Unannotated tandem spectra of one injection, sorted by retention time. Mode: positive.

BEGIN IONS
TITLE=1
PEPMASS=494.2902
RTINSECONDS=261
345.1626 100
327.8802 83
491.7456 80
443.4040 77
332.3245 73
183.1299 71
138.0998 69
436.1622 69
362.8605 67
463.3810 67
133.0869 60
399.8840 60
385.4533 59
407.7713 57
END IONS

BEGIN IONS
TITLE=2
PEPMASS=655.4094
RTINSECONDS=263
164.9184 100
651.8396 88
265.1069 72
525.8837 72
209.0497 71
475.7193 67
284.3033 62
205.1286 60
446.8468 60
481.7858 59
587.8194 55
653.3929 55
289.1463 53
572.7647 52
END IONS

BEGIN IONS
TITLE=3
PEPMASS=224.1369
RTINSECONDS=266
101.9482 100
150.0882 88
156.9701 62
104.9577 55
158.9688 48
194.0791 44
136.9396 43
110.0944 42
127.9661 42
110.0610 41
157.9777 40
199.9705 40
125.0604 39
151.0923 39
END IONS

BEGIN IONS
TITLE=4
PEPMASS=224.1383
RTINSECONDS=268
195.0864 100
134.9393 89
125.9143 46
181.9224 46
158.9874 44
117.0530 43
119.0859 43
121.9548 43
174.9821 43
98.9593 40
181.9653 40
184.9685 40
171.9424 39
120.9541 38
END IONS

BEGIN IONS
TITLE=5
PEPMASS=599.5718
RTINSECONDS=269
504.2483 100
460.4120 96
347.6973 76
597.2576 65
495.7877 61
195.1171 56
332.6510 56
351.1985 56
252.0152 55
322.0854 55
368.9940 53
494.8309 52
177.0879 51
352.9986 51
END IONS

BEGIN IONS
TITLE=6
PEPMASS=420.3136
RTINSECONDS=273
236.1517 100
298.8488 42
174.0630 38
252.1291 29
282.8725 28
289.8952 28
402.1767 28
418.2150 28
175.1071 28
239.1594 28
347.0225 28
130.0801 27
234.0681 27
386.2432 27
END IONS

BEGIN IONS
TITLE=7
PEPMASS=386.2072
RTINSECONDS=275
217.0771 100
277.8340 58
152.1121 55
277.1112 52
209.8740 51
282.1207 51
353.9909 51
177.1120 48
324.2018 48
369.1820 48
295.1138 47
188.1059 45
298.9041 45
237.1631 44
END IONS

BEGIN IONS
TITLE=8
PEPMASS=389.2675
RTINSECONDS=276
387.2402 100
299.8577 42
255.9040 39
256.0982 38
172.0678 37
242.0987 36
135.1152 35
342.8822 35
121.0620 34
135.0504 34
190.1147 33
279.1224 33
283.1136 33
130.0597 32
END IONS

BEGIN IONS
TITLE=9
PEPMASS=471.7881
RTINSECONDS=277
458.3647 100
419.8936 91
267.1334 90
95.0488 83
375.1870 81
353.9606 76
422.2052 76
195.0977 74
227.1587 74
166.0897 72
283.2107 71
470.2529 71
414.2922 69
415.3016 69
END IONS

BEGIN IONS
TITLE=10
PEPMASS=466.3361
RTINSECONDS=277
337.2522 100
412.2843 99
319.2395 81
199.1478 56
227.1413 51
225.1575 45
213.1654 44
360.3890 34
145.1014 33
189.1654 33
223.1436 31
209.1329 31
227.1785 29
143.0886 28
END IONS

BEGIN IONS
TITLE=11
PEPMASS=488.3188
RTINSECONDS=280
413.2590 100
410.8315 61
422.1763 54
285.9470 53
232.0321 50
426.1730 49
236.1523 48
320.3518 48
123.1116 46
296.1400 46
277.1505 45
353.8517 45
419.3062 45
287.0655 44
END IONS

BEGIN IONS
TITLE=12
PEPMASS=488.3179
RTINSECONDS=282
413.2641 100
368.8984 58
360.2555 53
220.9352 49
322.9326 47
431.0766 47
413.2070 46
374.2236 42
422.3031 41
166.0408 41
393.9597 41
280.1873 39
350.9076 39
250.1104 37
END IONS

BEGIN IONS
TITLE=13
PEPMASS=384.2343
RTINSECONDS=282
217.0737 100
352.1880 45
93.0663 30
131.0671 29
203.9190 28
354.2113 28
109.0984 27
155.0123 27
295.0347 26
244.9218 25
339.1770 25
147.0825 24
169.0939 24
382.2481 24
END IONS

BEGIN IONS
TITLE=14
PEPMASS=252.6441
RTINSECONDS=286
234.9433 100
153.1274 55
172.0704 52
170.1620 50
198.9346 49
93.0875 48
93.0702 47
211.0056 44
135.1152 43
210.9102 43
140.1375 42
237.0955 42
207.0003 40
193.0045 39
END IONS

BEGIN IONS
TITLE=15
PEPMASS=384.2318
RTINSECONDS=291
217.0715 100
286.1089 46
242.1236 35
249.0541 32
263.0859 31
227.0898 27
319.8465 27
320.8903 27
286.0449 27
284.8310 26
313.2071 26
275.1234 26
130.0597 25
191.2224 25
END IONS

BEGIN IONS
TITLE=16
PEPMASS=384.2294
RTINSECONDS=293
217.0736 100
284.1279 51
181.1045 50
287.1497 50
316.1194 50
255.9643 49
301.1306 48
220.0574 44
229.0614 44
268.1393 44
187.0724 43
238.8792 43
117.1306 40
324.1713 40
END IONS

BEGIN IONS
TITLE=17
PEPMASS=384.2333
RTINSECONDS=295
217.0710 100
354.1962 35
242.0737 34
237.0616 27
282.1677 26
352.1850 25
107.0829 23
234.1196 23
134.0990 23
240.9108 22
324.1930 22
355.2496 21
231.0874 20
240.1360 20
END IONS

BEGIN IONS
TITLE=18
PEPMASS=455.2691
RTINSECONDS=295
396.1571 100
266.1898 92
296.2011 89
326.2126 61
345.0192 44
424.1573 44
209.1189 43
294.1737 43
414.8836 43
358.2420 43
221.1097 42
231.1507 41
251.1785 41
341.3762 41
END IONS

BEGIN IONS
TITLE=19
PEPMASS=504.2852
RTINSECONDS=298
261.1168 100
463.3851 97
226.1219 88
350.1661 85
360.8764 79
432.0607 76
214.0085 74
489.3033 74
166.9577 72
446.1701 72
236.1554 71
402.1957 71
323.1222 69
461.3180 69
END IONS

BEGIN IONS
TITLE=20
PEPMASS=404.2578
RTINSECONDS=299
374.2350 100
386.2262 99
238.1088 95
196.9982 77
355.2138 76
291.1026 69
119.0838 67
109.0984 62
173.0979 62
302.1019 60
388.2442 60
61.9950 59
227.1435 59
402.2115 59
END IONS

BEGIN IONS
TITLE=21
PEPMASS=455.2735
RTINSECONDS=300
404.1916 100
266.1888 56
406.1997 56
390.2193 50
348.1180 49
405.1939 49
433.8869 39
424.9205 37
159.0728 35
387.2252 34
390.8644 33
396.1548 33
93.0682 32
259.8927 32
END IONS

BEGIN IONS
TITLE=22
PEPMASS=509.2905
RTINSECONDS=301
294.0371 100
507.2539 93
492.3500 90
473.5514 88
507.3041 88
241.1764 85
358.1665 81
372.0242 81
478.2450 80
130.0595 78
356.1354 78
265.0973 76
405.9122 76
277.7040 75
END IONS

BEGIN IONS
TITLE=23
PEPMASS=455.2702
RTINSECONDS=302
266.1850 100
130.0468 52
292.1973 49
150.0105 47
345.1340 46
202.0674 43
426.1609 42
440.2078 42
235.1533 40
344.1512 40
183.0706 39
341.1338 39
272.1095 35
305.1575 35
END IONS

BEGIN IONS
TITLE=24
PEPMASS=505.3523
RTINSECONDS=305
132.0602 100
391.8806 100
154.1265 96
158.0904 96
495.0216 96
403.6621 93
176.1384 89
266.1680 85
341.9945 85
337.1276 84
371.1958 84
61.0381 82
393.1978 82
255.1276 80
END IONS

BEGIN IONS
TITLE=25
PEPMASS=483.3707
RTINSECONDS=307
413.2767 100
135.1136 97
412.2810 84
337.2496 75
225.1566 62
158.0812 61
285.1396 58
185.0389 50
319.2398 48
231.0387 47
185.0877 47
113.0523 46
278.1022 43
227.1975 42
END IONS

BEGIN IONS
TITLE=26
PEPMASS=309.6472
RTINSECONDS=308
178.0585 100
261.7699 93
195.9659 76
241.9157 76
185.9036 72
265.9211 69
179.0719 68
199.0933 68
302.1641 68
228.1375 67
130.0527 65
181.0188 65
224.1775 65
121.0619 62
END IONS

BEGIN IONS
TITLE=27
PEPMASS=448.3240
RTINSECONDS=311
337.2523 100
213.1638 71
319.2359 67
209.1303 51
227.1781 47
412.2815 44
175.1132 36
338.2554 33
241.1940 30
215.1718 29
198.1091 29
199.1485 28
227.1403 27
413.2837 27
END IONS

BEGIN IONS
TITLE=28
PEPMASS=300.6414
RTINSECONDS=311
244.1286 100
235.1274 83
253.1371 61
204.0899 50
94.9926 47
187.1735 47
123.1228 44
245.1278 44
284.1093 42
148.0257 40
134.9777 40
253.0910 40
107.0811 39
201.0870 39
END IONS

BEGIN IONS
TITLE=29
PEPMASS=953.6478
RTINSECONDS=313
488.3002 100
489.2996 60
732.6296 23
177.1040 21
398.2463 21
387.2495 20
171.0903 20
951.3045 19
379.1959 19
777.0997 19
492.2185 17
314.0884 17
513.1058 16
412.2895 16
END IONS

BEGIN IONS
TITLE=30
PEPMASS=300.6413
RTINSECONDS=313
135.0474 100
142.1202 95
262.1377 91
259.1013 77
244.1299 74
235.1291 71
107.0894 66
168.8147 66
268.1104 66
175.1441 65
194.0762 64
201.1592 64
187.1216 62
210.0961 62
END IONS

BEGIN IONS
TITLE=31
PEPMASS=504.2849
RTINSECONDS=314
215.0291 100
392.0308 98
223.1540 95
395.2215 93
130.0530 88
115.0378 86
372.0941 82
502.4511 82
363.3426 79
417.1983 79
486.2708 77
275.1301 75
405.7005 75
447.0330 75
END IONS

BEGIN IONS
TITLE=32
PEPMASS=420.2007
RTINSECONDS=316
374.1764 100
402.1746 97
403.1687 70
334.1068 68
346.1116 67
267.0568 56
240.0663 45
319.1320 44
239.0592 41
296.0597 40
251.1133 39
306.1106 39
330.1140 38
292.0859 35
END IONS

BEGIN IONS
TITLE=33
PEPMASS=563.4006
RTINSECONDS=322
250.1806 100
337.1779 72
338.1831 54
251.1820 42
280.1909 31
331.2625 30
433.0215 27
311.3792 26
339.1681 26
57.0576 26
59.0793 26
305.1613 26
321.1613 24
437.1815 24
END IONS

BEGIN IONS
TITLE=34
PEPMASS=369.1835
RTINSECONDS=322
217.0681 100
337.1410 91
284.1242 51
219.0885 38
269.1150 35
218.0758 34
241.1088 34
267.7975 34
130.0620 33
134.1061 32
255.1410 31
290.1664 31
367.2124 31
222.1174 31
END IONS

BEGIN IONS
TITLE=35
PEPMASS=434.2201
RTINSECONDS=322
374.1714 100
402.1670 97
335.1173 67
375.1865 57
347.1116 52
350.9192 52
432.2467 47
215.1458 47
60.9278 46
357.8244 45
182.0998 44
306.1147 42
146.1043 41
244.1346 41
END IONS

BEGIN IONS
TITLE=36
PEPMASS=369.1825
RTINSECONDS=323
217.0729 100
337.1432 87
352.1848 57
267.1045 44
203.0928 43
126.1269 40
91.0556 39
330.2420 39
256.0986 37
334.8843 37
282.1545 35
338.1483 35
282.1328 34
339.0091 34
END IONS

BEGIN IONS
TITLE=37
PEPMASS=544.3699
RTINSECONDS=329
512.3209 100
236.1500 27
513.3201 24
526.3321 17
494.3186 15
514.3245 14
433.2157 13
426.3784 12
426.8512 11
408.8449 11
395.8106 10
305.0253 10
201.1318 10
202.0842 10
END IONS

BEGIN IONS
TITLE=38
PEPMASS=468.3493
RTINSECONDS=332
236.1480 100
323.8880 27
317.9195 27
332.1464 25
405.9241 25
286.0814 25
159.0677 24
194.0009 24
211.1065 24
114.1023 23
162.1069 23
442.4275 23
127.0267 22
296.1911 22
END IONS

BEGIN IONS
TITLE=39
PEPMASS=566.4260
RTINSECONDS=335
236.1483 100
479.3427 60
337.1790 46
173.0143 45
353.1673 45
158.9827 44
548.3912 44
501.1786 43
407.0485 42
229.1762 38
431.9205 38
549.3939 38
294.1775 37
534.2986 37
END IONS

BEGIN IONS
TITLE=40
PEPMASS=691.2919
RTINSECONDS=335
437.1926 100
628.2061 88
472.0287 83
497.1897 83
478.1457 82
179.0988 80
456.1858 80
148.1055 78
243.2119 78
577.7687 78
673.7353 78
577.1565 77
375.2296 75
165.1395 73
END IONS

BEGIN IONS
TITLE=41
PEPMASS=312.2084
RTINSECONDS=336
159.0682 100
131.0717 31
266.1840 27
160.0712 26
128.0642 24
226.1220 24
228.0972 20
229.1095 20
131.0887 18
198.1256 17
123.1181 17
183.0688 17
171.0758 15
143.0838 15
END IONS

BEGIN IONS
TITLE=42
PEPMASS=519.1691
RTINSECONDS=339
130.0484 100
372.0946 78
339.1338 69
340.0573 65
304.0319 58
374.0896 45
435.0623 43
407.1945 42
405.0730 40
288.0969 36
501.1263 35
131.0685 33
210.0843 33
392.1008 32
END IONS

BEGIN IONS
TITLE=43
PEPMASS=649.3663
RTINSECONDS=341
337.1727 100
235.2024 24
233.1888 23
338.1847 22
647.2590 19
237.2182 18
338.2946 18
355.1901 17
190.1012 16
240.1918 16
291.0691 16
369.1245 16
337.2393 16
630.2132 16
END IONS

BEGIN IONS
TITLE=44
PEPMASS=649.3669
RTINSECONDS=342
337.1744 100
338.1775 47
300.1925 15
647.2462 15
527.7397 15
467.2026 14
402.2322 14
281.1581 13
287.0997 13
235.2116 13
129.0539 12
369.2011 12
292.1160 12
53.0198 12
END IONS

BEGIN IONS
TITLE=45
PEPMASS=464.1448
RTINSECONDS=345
296.9806 100
294.9824 99
236.1515 76
282.1075 57
432.0972 43
430.1074 40
297.9756 37
431.0950 36
398.2541 33
120.0568 29
254.1242 29
295.1190 29
175.1783 27
270.1086 27
END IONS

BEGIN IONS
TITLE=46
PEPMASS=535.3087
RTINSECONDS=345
518.3535 100
433.0702 91
502.0624 88
130.0499 77
134.9834 74
306.0316 70
236.1458 66
473.1797 65
434.0037 63
278.1591 60
373.0967 60
533.3378 59
300.0647 57
149.1319 56
END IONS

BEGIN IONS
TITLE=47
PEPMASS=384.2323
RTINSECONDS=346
217.0726 100
218.0765 28
352.1853 25
324.1971 15
353.1935 15
232.0915 12
143.0840 11
255.1184 10
285.1333 10
219.0757 10
284.0945 9
189.0728 9
242.0798 9
198.1680 8
END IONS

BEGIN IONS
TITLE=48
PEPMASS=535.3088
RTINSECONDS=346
341.2040 100
188.1578 99
236.1468 94
181.1075 90
404.1191 80
367.9478 79
215.1371 77
214.0845 72
259.0789 72
369.0519 72
435.0677 72
225.1147 70
133.0871 69
394.1436 69
END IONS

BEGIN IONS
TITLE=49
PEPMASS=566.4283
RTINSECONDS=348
236.1489 100
548.3914 62
479.3358 54
549.3906 46
564.3773 44
507.3287 42
510.2852 42
520.2996 37
464.1103 36
238.1475 35
130.0598 34
233.1041 34
380.2510 34
545.3740 34
END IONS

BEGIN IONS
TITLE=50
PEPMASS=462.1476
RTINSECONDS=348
294.9839 100
296.9809 81
362.0417 78
295.9846 65
282.1050 60
297.9859 56
432.0985 56
430.1000 50
364.0413 48
329.0025 47
195.1286 46
334.0508 45
211.2063 40
375.0564 40
END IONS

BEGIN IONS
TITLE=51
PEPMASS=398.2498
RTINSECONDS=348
231.0894 100
366.2060 48
298.1419 43
368.2126 27
245.0905 26
218.0909 23
339.2070 23
204.0814 22
221.0747 22
231.1239 22
261.1173 21
356.1625 21
369.2242 21
115.0528 20
END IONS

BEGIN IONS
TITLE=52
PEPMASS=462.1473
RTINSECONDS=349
294.9866 100
432.1031 62
296.9792 61
364.0330 55
430.0978 51
295.9901 43
135.0805 39
297.9833 39
159.0704 38
308.1605 35
232.0505 34
114.9737 32
299.1805 31
153.9289 31
END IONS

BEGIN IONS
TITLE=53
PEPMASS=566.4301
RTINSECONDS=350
236.1480 100
479.3257 86
337.1746 69
506.2975 67
546.3607 60
549.3757 50
293.0471 48
548.3979 47
179.1467 41
195.0700 41
217.2030 41
251.1946 40
191.0270 40
548.4968 40
END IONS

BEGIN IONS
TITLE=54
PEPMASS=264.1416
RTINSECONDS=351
130.9998 100
98.9821 36
203.0239 23
149.0113 21
182.1079 19
109.1089 18
220.0193 16
156.0361 16
204.9180 16
221.1277 16
93.0683 15
147.0259 15
123.1117 15
177.0060 15
END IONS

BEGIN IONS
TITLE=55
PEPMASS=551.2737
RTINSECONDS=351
233.1874 100
337.1738 38
234.1885 37
112.0643 34
225.0429 32
389.1826 32
310.0799 31
348.8083 31
177.1675 30
127.0359 28
121.0599 28
190.9952 27
324.2576 27
236.1386 26
END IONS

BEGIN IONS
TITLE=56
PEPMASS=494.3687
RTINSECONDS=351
236.1476 100
237.1547 22
337.1972 22
144.0952 21
432.2390 20
266.1682 17
465.2854 17
206.1050 16
239.1749 16
244.9563 16
263.1375 16
476.3362 16
121.0861 16
378.8430 16
END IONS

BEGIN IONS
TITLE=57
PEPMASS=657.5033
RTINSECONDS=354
337.1749 100
343.2247 62
338.1805 53
117.0905 47
115.0751 32
277.1809 32
335.2278 28
342.2143 25
539.2280 24
481.6692 24
592.6178 23
211.1187 22
616.7259 22
389.3480 21
END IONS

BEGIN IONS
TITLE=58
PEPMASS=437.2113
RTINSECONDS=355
192.1346 100
322.8365 98
282.0298 96
202.1270 91
344.0703 91
119.0833 89
205.0264 89
225.1505 89
235.0163 89
76.0504 85
156.0476 85
137.0937 82
268.1561 82
253.1544 80
END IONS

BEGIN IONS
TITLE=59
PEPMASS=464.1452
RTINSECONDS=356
296.9808 100
294.9818 79
236.1471 42
295.9873 41
430.0920 38
432.0970 37
462.1271 29
297.9843 25
255.0868 24
308.1558 20
314.1380 20
189.0781 20
238.1244 20
364.0331 19
END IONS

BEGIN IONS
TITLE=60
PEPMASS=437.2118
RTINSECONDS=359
275.1303 100
156.0428 95
396.8782 95
137.1008 93
315.8407 92
375.2223 92
197.1021 88
148.1130 87
217.0830 85
404.7192 80
150.0888 78
260.3011 78
149.1418 77
164.9785 77
END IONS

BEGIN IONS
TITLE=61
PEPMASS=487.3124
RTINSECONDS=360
233.1870 100
215.1748 47
133.1021 35
135.1193 34
149.1325 29
235.2062 27
159.1171 26
317.0905 24
131.0873 22
252.1327 19
278.1361 19
162.1328 19
259.0790 19
329.2735 19
END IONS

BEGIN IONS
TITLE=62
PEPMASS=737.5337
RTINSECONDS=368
337.1776 100
425.2265 85
367.1892 52
395.1717 50
266.1971 46
417.2343 39
406.2693 37
146.0536 35
346.1070 35
263.1534 34
551.3153 34
235.1349 33
333.2430 32
553.2705 32
END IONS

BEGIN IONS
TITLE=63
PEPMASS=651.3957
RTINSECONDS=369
337.1765 100
338.1805 31
339.1873 19
383.2167 6
353.1519 5
394.7027 5
388.2561 5
370.6667 5
451.1701 4
307.0762 4
334.1665 4
369.2098 4
379.1875 4
516.0714 4
END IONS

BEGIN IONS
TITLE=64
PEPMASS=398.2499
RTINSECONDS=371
231.0867 100
366.2048 66
338.2065 45
368.2181 32
367.2083 28
232.0925 23
256.0934 20
203.0962 17
296.1326 15
300.1268 15
263.0793 14
226.0879 12
297.1350 11
197.0180 11
END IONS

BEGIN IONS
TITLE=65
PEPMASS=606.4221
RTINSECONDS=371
519.3370 100
567.2097 71
520.3316 40
529.3117 40
337.1762 39
530.3159 39
300.9899 35
547.3127 33
530.3533 32
378.2657 32
338.1853 31
503.3299 30
267.2091 29
233.0886 27
END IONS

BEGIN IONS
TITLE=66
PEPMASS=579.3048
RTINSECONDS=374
353.2663 100
354.2651 38
261.2213 19
351.2454 17
249.0019 16
230.9902 15
337.1714 14
284.0518 13
304.0632 12
410.3071 12
130.0459 12
233.1370 12
283.1033 12
361.2394 12
END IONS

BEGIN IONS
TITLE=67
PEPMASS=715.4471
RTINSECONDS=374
369.2023 100
337.1786 87
399.2108 65
338.1774 33
370.2045 26
401.2313 24
367.1808 20
400.2121 20
339.1869 14
210.0207 12
713.5167 12
335.1768 12
301.1583 12
384.2193 11
END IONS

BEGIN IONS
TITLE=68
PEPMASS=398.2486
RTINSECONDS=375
231.0877 100
366.2057 46
232.0907 19
368.2183 17
298.1434 14
367.2110 13
338.2103 11
263.0737 9
249.0591 7
297.1333 6
203.0923 6
229.1045 6
202.0827 5
256.0930 5
END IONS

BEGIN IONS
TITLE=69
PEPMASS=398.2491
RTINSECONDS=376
231.0884 100
366.2043 51
338.2144 23
263.0763 23
232.0935 22
368.2299 17
297.1319 12
203.0929 11
339.2028 11
367.2075 10
298.1353 10
312.1826 8
131.9093 7
269.1363 7
END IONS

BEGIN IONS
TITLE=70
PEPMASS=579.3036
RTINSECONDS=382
353.2636 100
351.2468 94
354.2683 45
261.2198 37
341.0490 30
230.9934 28
577.3724 20
352.2542 20
344.9415 17
337.1748 16
343.0240 15
135.1197 15
576.2836 15
561.2783 14
END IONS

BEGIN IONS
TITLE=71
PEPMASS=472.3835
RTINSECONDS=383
236.1480 100
237.1560 51
454.3473 32
311.2576 20
236.1785 19
444.1219 18
236.1898 16
123.1226 15
362.1971 15
183.1176 14
407.8554 14
160.0780 14
377.1631 14
285.2204 14
END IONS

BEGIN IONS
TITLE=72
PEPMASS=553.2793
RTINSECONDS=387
195.0036 100
176.9903 76
313.2693 50
359.2508 44
337.1655 33
461.2083 28
242.2750 27
121.0992 25
551.3267 24
115.0355 22
168.0742 22
381.2348 21
479.2141 19
139.1191 19
END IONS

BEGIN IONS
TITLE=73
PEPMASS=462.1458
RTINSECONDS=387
294.9827 100
432.0980 66
430.1030 52
297.9937 48
296.9766 44
314.1359 42
111.0782 38
295.9876 38
270.1084 35
242.0780 30
362.0361 28
236.1433 26
282.1202 25
308.9994 24
END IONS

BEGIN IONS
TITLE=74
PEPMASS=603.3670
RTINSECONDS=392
337.1758 100
338.1779 31
289.1512 21
339.1880 12
601.2609 7
307.1639 5
335.1817 4
290.1543 3
287.2353 3
355.1863 3
356.1886 3
233.0945 3
377.2600 2
263.1634 2
END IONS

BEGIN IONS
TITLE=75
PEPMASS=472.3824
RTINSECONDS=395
236.1480 100
454.3500 23
237.1512 10
299.2573 7
145.1025 7
410.3576 6
173.1271 5
238.1520 5
299.2829 5
455.3542 5
383.2104 5
102.0443 5
309.0682 5
234.8883 5
END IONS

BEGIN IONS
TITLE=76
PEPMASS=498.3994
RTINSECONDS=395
236.1492 100
184.0720 64
237.1507 28
480.3661 27
496.3648 11
478.3555 10
313.2708 9
162.1110 9
144.1015 8
163.1481 8
104.1054 7
481.3716 7
218.1326 7
328.9882 6
END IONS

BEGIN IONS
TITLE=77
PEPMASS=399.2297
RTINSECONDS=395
231.0871 100
399.2330 87
298.1393 37
119.0854 37
367.1864 36
368.1925 36
338.2201 31
300.1257 31
270.1481 30
289.1510 28
232.0995 24
107.0872 24
99.0427 23
233.0737 22
END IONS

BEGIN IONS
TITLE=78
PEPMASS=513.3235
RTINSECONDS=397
401.2261 100
313.2816 74
258.2850 68
403.2948 67
308.2114 64
390.2438 63
478.0894 61
357.1924 60
272.0586 59
488.4724 59
184.0714 56
510.3100 54
304.9564 53
109.0986 52
END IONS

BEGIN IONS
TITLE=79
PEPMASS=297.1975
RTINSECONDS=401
182.1106 100
157.1010 74
143.0843 72
181.0995 66
107.0851 66
197.1341 66
131.0839 62
217.1209 59
221.1354 57
209.1364 55
119.0818 53
129.0682 51
161.0962 42
183.0772 42
END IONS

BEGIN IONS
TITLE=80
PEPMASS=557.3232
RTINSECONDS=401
313.2721 100
239.2352 58
257.2454 23
314.2737 21
184.0685 16
109.0997 16
240.2407 16
121.0971 15
315.2746 15
555.2797 14
111.1160 13
397.2975 13
331.2879 13
221.2218 13
END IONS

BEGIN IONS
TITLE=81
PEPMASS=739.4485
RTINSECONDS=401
425.2301 100
426.2328 28
337.1727 16
429.2592 15
427.2398 14
365.2042 8
392.3129 8
415.2395 7
369.1913 7
427.2337 7
367.1862 5
595.2332 5
631.0278 5
107.0893 4
END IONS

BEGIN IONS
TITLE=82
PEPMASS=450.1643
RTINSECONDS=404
283.0042 100
281.0038 56
448.1482 47
284.0079 26
285.0072 21
175.1004 20
405.1606 19
418.1504 19
203.0941 18
420.1352 17
369.1469 15
247.0663 15
255.0099 15
260.2940 14
END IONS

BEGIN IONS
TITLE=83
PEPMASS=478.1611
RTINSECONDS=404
310.9970 100
308.9969 89
446.1131 60
476.1408 53
445.1105 39
310.0040 26
312.0010 26
254.1124 25
444.1143 24
448.1215 21
376.0435 20
296.1283 19
383.4667 17
298.1505 17
END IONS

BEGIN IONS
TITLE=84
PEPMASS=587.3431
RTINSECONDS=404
533.2582 100
247.1946 87
287.9800 65
159.1155 64
133.0859 62
387.2841 62
258.2845 61
150.0543 60
585.3342 59
293.1676 58
315.1788 58
566.8879 58
379.2163 56
145.0571 55
END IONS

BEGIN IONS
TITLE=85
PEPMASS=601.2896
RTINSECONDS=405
379.2854 100
338.1754 95
343.0369 87
270.9869 86
599.2409 77
339.1913 76
291.1163 75
317.2317 74
286.2981 71
286.3216 70
357.1656 67
232.9791 66
320.1203 66
208.9607 63
END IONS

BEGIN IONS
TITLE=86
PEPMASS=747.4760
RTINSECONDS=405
401.2284 100
369.2033 59
383.2209 30
402.2316 29
399.2151 24
370.2032 10
371.2155 10
431.2408 9
368.1825 9
433.2417 8
595.2405 7
367.2001 7
397.2296 6
400.2104 6
END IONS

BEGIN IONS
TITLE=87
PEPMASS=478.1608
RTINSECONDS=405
310.9985 100
308.9996 66
476.1370 39
446.1203 29
310.0057 28
444.1155 22
312.0016 21
448.1407 20
236.1498 17
322.1713 17
282.1064 16
378.0484 16
168.0757 16
328.1580 16
END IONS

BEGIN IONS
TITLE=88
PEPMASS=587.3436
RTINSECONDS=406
386.1100 100
216.0457 92
199.0934 90
293.0518 90
585.3681 90
305.1749 85
166.0588 80
441.4154 79
483.1853 79
133.0823 77
394.2917 75
371.2308 74
107.0500 72
343.0295 72
END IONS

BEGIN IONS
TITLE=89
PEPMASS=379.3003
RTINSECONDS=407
171.1139 100
133.1015 85
287.2384 77
129.0665 63
203.1743 61
148.1176 60
135.1172 52
121.1018 50
119.0848 49
145.0995 47
234.0072 47
248.0907 43
173.0143 42
164.1128 40
END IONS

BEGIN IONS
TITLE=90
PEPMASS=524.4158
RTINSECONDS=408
236.1485 100
522.3787 22
506.3841 22
144.1014 14
237.1511 14
184.0749 9
504.3665 8
462.3899 7
104.1054 6
507.3901 6
200.1257 5
238.1511 5
185.0712 5
238.1702 4
END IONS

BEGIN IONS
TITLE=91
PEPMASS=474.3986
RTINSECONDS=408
236.1484 100
456.3697 27
309.0006 26
237.1543 26
144.0998 19
457.3670 16
446.1110 13
239.2366 12
355.2315 9
444.1182 9
387.2574 9
133.1054 8
236.0800 8
442.8808 8
END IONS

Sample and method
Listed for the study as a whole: Acropora, Porites
MS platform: maXis
Preparation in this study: Tissue discs extracted in 70% methanol/30% water; Bruker maXis qTOF, water-acetonitrile gradient with 0.1% formic acid, 0.5 ml/min, positive mode data-dependent MS/MS.
This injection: transect sample: D; material: coral or algae tissue disc; setting: Starbuck island; extract: 70% methanol; method: maXis qTOF positive mode
Title: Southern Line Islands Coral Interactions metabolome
